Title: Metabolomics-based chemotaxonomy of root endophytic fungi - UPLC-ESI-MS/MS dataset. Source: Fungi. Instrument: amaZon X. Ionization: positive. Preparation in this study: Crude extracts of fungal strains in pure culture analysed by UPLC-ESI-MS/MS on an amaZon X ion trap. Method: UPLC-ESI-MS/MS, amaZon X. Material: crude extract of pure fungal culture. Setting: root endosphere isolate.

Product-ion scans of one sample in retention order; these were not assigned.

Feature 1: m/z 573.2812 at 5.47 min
<peaks>
	256.9209|61%
	257.9239|6%
	288.9052|68%
	289.8877|8%
	306.9098|100%
	307.9185|10%
	555.0242|7%
</peaks>

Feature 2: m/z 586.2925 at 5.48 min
<peaks>
	320.0064|12%
	420.8784|41%
	421.8758|20%
	433.8570|27%
	434.8152|13%
	450.8404|5%
	451.8844|8%
	452.8728|45%
	453.9341|16%
	465.8878|41%
	466.8803|8%
	477.8699|68%
	478.8988|23%
	490.8869|6%
	497.9366|10%
	498.9843|5%
	504.8991|5%
	507.9190|8%
	509.8661|100%
	510.9184|15%
	522.8971|85%
	542.0533|5%
	551.8748|5%
	552.9038|12%
	553.9026|41%
	554.9114|85%
	568.9691|5%
</peaks>

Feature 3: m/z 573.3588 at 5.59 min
<peaks>
	256.9053|71%
	288.9285|100%
	289.8989|15%
	304.8115|6%
	306.9057|99%
	307.9854|10%
	438.9154|4%
	468.8546|5%
	494.8308|5%
	496.0036|6%
	500.0122|5%
	506.9509|5%
	508.9539|4%
	525.8466|13%
	527.0542|5%
	530.0632|4%
	537.0392|4%
	538.1337|6%
	538.9232|38%
	539.8864|12%
	541.0264|32%
	541.9510|5%
	553.0847|13%
	553.9845|10%
	555.0101|18%
	556.0566|11%
	557.0178|6%
	564.9914|5%
</peaks>

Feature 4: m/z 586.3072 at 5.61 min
<peaks>
	320.0309|20%
	320.9932|8%
	420.8669|52%
	421.8101|16%
	433.8364|28%
	434.9282|15%
	450.8114|9%
	452.8416|46%
	453.8841|13%
	465.8814|29%
	466.9446|14%
	477.8446|77%
	478.8579|24%
	490.9208|23%
	497.9133|16%
	504.9059|8%
	509.8853|100%
	510.8699|18%
	521.9127|14%
	522.8805|71%
	536.9586|15%
	551.8990|12%
	553.0830|7%
	553.9030|38%
	554.9426|90%
	566.1096|9%
	567.0786|10%
	569.0803|19%
</peaks>

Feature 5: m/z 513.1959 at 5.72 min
<peaks>
	228.9120|16%
	246.9164|9%
	256.8922|95%
	257.9392|14%
	288.8720|100%
	289.9063|13%
	306.8994|16%
</peaks>

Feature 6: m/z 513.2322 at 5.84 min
<peaks>
	228.9541|10%
	246.9225|6%
	256.8976|81%
	257.8972|9%
	288.8859|100%
	289.8686|11%
	306.8924|11%
	493.0703|4%
	494.9852|15%
	495.9588|5%
</peaks>

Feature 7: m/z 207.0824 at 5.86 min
<peaks>
	146.9591|17%
	148.8971|20%
	161.8972|13%
	176.8685|29%
	177.0267|5%
	188.9233|100%
	192.9254|6%
</peaks>

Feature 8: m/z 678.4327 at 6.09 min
<peaks>
	582.9476|11%
	614.0220|29%
	615.0131|18%
	644.0571|6%
	645.0818|4%
	646.0257|100%
	647.0529|23%
</peaks>

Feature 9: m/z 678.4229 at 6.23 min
<peaks>
	235.8358|8%
	404.7830|8%
	421.8883|8%
	450.9803|7%
	454.9457|9%
	469.9835|6%
	479.7409|6%
	482.8004|6%
	543.0087|6%
	585.2261|7%
	609.8896|9%
	614.0129|29%
	615.0518|12%
	617.2236|7%
	617.9441|9%
	618.8238|6%
	643.1883|7%
	644.0074|21%
	644.9639|9%
	645.1477|8%
	646.0076|100%
	647.0964|14%
	658.1096|24%
	658.8138|7%
	659.1264|11%
	660.0912|10%
	660.4371|9%
	661.1076|18%
</peaks>

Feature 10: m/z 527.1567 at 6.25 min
<peaks>
	228.9279|10%
	270.9482|10%
	274.9156|54%
	302.9125|100%
	303.9474|12%
	320.9202|11%
	494.9737|15%
	495.9944|5%
</peaks>

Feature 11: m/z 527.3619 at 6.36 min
<peaks>
	206.9617|5%
	270.9366|10%
	302.9103|100%
	303.9248|9%
	310.1781|5%
	416.0849|5%
	467.0176|7%
	467.9945|7%
	493.0869|11%
	494.9762|85%
	495.9319|37%
	506.9924|7%
	509.0444|14%
	510.1965|12%
	517.0563|4%
</peaks>

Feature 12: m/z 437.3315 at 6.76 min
<peaks>
	148.9847|11%
	171.0106|13%
	188.9915|10%
	256.8363|10%
	268.9545|8%
	279.0141|13%
	281.0558|9%
	288.9256|30%
	292.9651|9%
	296.9578|11%
	322.8351|15%
	325.0192|10%
	345.0923|10%
	349.8968|10%
	356.9026|10%
	359.0477|13%
	364.8995|11%
	375.0161|17%
	376.9323|13%
	390.9224|17%
	400.8954|12%
	405.0015|52%
	405.9729|12%
	407.0182|25%
	416.9575|32%
	417.9997|20%
	419.0284|100%
	419.9301|9%
</peaks>
